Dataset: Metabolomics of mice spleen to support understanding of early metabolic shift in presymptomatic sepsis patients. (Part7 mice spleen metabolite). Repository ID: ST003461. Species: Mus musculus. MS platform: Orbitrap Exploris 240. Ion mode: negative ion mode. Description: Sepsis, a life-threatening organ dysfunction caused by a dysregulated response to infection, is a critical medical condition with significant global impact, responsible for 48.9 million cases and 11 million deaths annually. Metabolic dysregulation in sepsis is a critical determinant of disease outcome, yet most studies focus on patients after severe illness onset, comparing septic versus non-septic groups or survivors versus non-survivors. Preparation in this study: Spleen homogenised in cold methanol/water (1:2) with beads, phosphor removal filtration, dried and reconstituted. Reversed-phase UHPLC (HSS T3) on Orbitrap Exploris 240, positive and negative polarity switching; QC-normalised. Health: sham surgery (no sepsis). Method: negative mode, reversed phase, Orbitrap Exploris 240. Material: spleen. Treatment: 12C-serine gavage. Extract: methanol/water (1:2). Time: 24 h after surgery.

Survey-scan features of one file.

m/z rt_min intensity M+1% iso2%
305.860 8.20 4.1e4 - -
295.137 8.20 4.1e4 - -
390.873 8.20 4.1e4 - -
622.761 8.21 6.0e4 - -
480.811 8.21 3.7e4 - -
437.222 8.21 3.7e4 - -
790.696 8.21 3.6e4 - -
242.083 8.22 5.5e4 - -
93.909 8.22 4.9e4 - -
194.082 8.23 2.9e5 - -
586.818 8.23 6.1e4 - -
669.750 8.23 3.8e4 - -
257.920 8.24 5.4e4 - -
171.879 8.24 4.6e4 - -
238.858 8.24 3.8e4 - -
150.877 8.26 1.4e5 - -
223.901 8.26 1.1e5 - -
123.878 8.26 9.9e4 - -
393.894 8.26 5.1e4 - -
199.900 8.26 4.7e4 - -
458.862 8.26 4.4e4 - -
222.841 8.26 4.0e4 - -
576.862 8.26 3.9e4 - -
285.853 8.26 3.7e4 - -
525.988 8.27 7.4e4 - -
235.827 8.27 4.5e4 - -
511.818 8.27 3.8e4 - -
519.778 8.27 3.7e4 - -
159.947 8.27 3.6e4 - -
470.979 8.28 1.4e5 - -
456.006 8.28 8.9e4 - -
172.894 8.28 5.0e4 - -
514.894 8.28 4.9e4 - -
738.767 8.28 4.7e4 - -
195.874 8.29 9.3e4 - -
660.824 8.29 4.5e4 - -
474.781 8.29 3.8e4 - -
530.866 8.30 6.7e4 - -
224.909 8.31 3.9e4 - -
104.929 8.32 3.8e4 - -
294.880 8.33 4.5e4 - -
129.867 8.34 1.5e5 - -
474.193 8.34 4.2e4 - -
371.901 8.35 1.1e5 - -
155.897 8.35 4.9e4 - -
288.936 8.35 3.8e4 - -
102.934 8.37 7.8e4 - -
289.895 8.37 4.0e4 - -
243.890 8.38 1.8e5 - -
121.923 8.38 3.9e4 - -
327.906 8.38 3.8e4 - -
670.780 8.39 6.9e4 - -
222.901 8.39 5.3e4 - -
209.919 8.39 4.7e4 - -
117.000 8.39 3.9e4 - -
325.907 8.39 3.9e4 - -
102.934 8.40 8.5e4 - -
754.740 8.40 5.0e4 - -
141.913 8.40 4.0e4 - -
343.260 8.41 2.6e5 26 -
672.780 8.42 4.0e4 - -
289.934 8.43 2.4e5 - -
169.925 8.43 2.4e5 - -
328.213 8.43 2.0e5 - -
286.051 8.43 1.0e5 - -
219.951 8.43 9.6e4 - -
200.859 8.43 8.8e4 - -
191.860 8.43 6.7e4 - -
184.856 8.43 6.7e4 - -
161.894 8.43 4.9e4 - -
793.692 8.43 4.1e4 - -
207.837 8.44 3.0e5 - -
205.840 8.44 2.9e5 - -
163.897 8.44 1.3e5 - -
209.834 8.44 1.1e5 - -
193.857 8.44 6.3e4 - -
205.883 8.44 6.3e4 - -
283.856 8.44 6.2e4 - -
199.900 8.44 5.0e4 - -
624.754 8.44 4.1e4 - -
508.875 8.45 5.1e4 - -
346.864 8.45 4.8e4 - -
544.819 8.45 4.4e4 - -
756.740 8.45 4.4e4 - -
123.902 8.47 2.2e5 - -
299.234 8.47 8.2e4 - -
488.091 8.47 5.6e4 - -
349.903 8.47 4.1e4 - -
263.866 8.47 3.7e4 - -
462.889 8.48 7.3e4 - -
143.932 8.48 4.6e4 - -
654.805 8.48 4.0e4 - -
324.908 8.48 3.8e4 - -
213.873 8.49 9.2e4 - -
260.917 8.49 4.7e4 - -
247.902 8.50 8.9e4 - -
387.286 8.50 6.7e4 - -
190.933 8.50 6.0e4 - -
206.855 8.50 4.4e4 - -
161.850 8.51 1.5e5 - -
350.125 8.51 1.5e5 - -
397.138 8.51 5.6e4 - -
589.762 8.51 5.5e4 - -
411.078 8.51 5.5e4 - -
106.944 8.51 5.5e4 - -
165.894 8.51 4.9e4 - -
176.949 8.51 3.6e4 - -
333.136 8.52 1.8e5 - -
151.884 8.52 7.1e4 - -
171.886 8.52 4.2e4 - -
141.936 8.52 3.7e4 - -
219.951 8.53 7.8e4 - -
339.807 8.53 4.8e4 - -
657.749 8.53 3.7e4 - -
226.892 8.54 1.9e5 - -
223.901 8.54 1.1e5 - -
172.909 8.54 3.9e4 - -
426.104 8.54 3.7e4 - -
203.886 8.55 2.5e5 - -
158.908 8.55 2.3e5 - -
183.848 8.55 1.8e5 - -
521.774 8.55 1.1e5 - -
616.768 8.55 4.1e4 - -
233.861 8.56 9.7e4 - -
189.858 8.56 6.0e4 - -
443.083 8.56 5.8e4 - -
219.845 8.56 5.6e4 - -
165.933 8.56 5.0e4 - -
538.826 8.56 4.3e4 - -
793.690 8.56 4.0e4 - -
251.938 8.56 3.9e4 - -
309.153 8.56 3.9e4 - -
228.846 8.57 1.8e5 - -
219.863 8.57 1.6e5 - -
365.140 8.57 1.4e5 18 -
214.867 8.57 1.3e5 - -
163.847 8.57 1.2e5 - -
511.071 8.57 5.7e4 - -
382.131 8.57 5.0e4 - -
524.775 8.57 4.8e4 - -
342.854 8.57 4.5e4 - -
530.792 8.57 3.8e4 - -
156.895 8.57 3.7e4 - -
228.908 8.59 6.6e4 - -
489.825 8.59 5.3e4 - -
433.128 8.59 5.1e4 - -
302.874 8.59 4.0e4 - -
647.047 8.59 3.8e4 - -
133.907 8.60 1.6e5 - -
230.843 8.60 1.3e5 - -
293.885 8.60 1.2e5 - -
235.858 8.60 6.0e4 - -
302.912 8.60 5.8e4 - -
269.877 8.60 5.6e4 - -
209.919 8.60 5.3e4 - -
86.947 8.60 3.8e4 - -
75.009 8.60 3.8e4 - -
142.914 8.61 2.8e5 - -
119.908 8.61 2.6e5 - -
157.899 8.61 2.3e5 - -
279.906 8.61 2.1e5 - -
159.897 8.61 1.5e5 - -
180.906 8.61 8.5e4 - -
216.864 8.61 8.2e4 - -
281.903 8.61 7.2e4 - -
171.947 8.61 5.9e4 - -
312.837 8.61 5.7e4 - -
165.844 8.61 5.5e4 - -
295.882 8.61 5.0e4 - -
174.951 8.61 4.4e4 - -
582.881 8.61 3.8e4 - -
122.894 8.62 9.7e4 - -
233.155 8.62 5.7e4 - -
624.707 8.62 3.6e4 - -
219.951 8.63 8.7e4 - -
439.888 8.63 6.1e4 - -
327.831 8.63 4.6e4 - -
175.910 8.63 4.6e4 - -
240.872 8.65 1.2e5 - -
223.901 8.65 1.1e5 - -
724.703 8.66 6.1e4 - -
104.929 8.66 4.6e4 - -
91.912 8.68 1.4e5 - -
219.951 8.68 1.1e5 - -
102.934 8.68 7.7e4 - -
284.878 8.68 4.1e4 - -
235.827 8.68 4.0e4 - -
573.789 8.68 4.0e4 - -
576.863 8.68 3.8e4 - -
222.841 8.68 3.6e4 - -
313.239 8.69 2.3e5 - -
458.161 8.69 1.0e5 - -
173.909 8.69 6.4e4 - -
190.888 8.69 5.1e4 - -
608.810 8.70 1.2e5 - -
266.896 8.70 3.8e4 - -
556.816 8.70 3.6e4 - -
462.878 8.71 1.0e5 - -
660.824 8.71 5.1e4 - -
308.864 8.71 4.2e4 - -
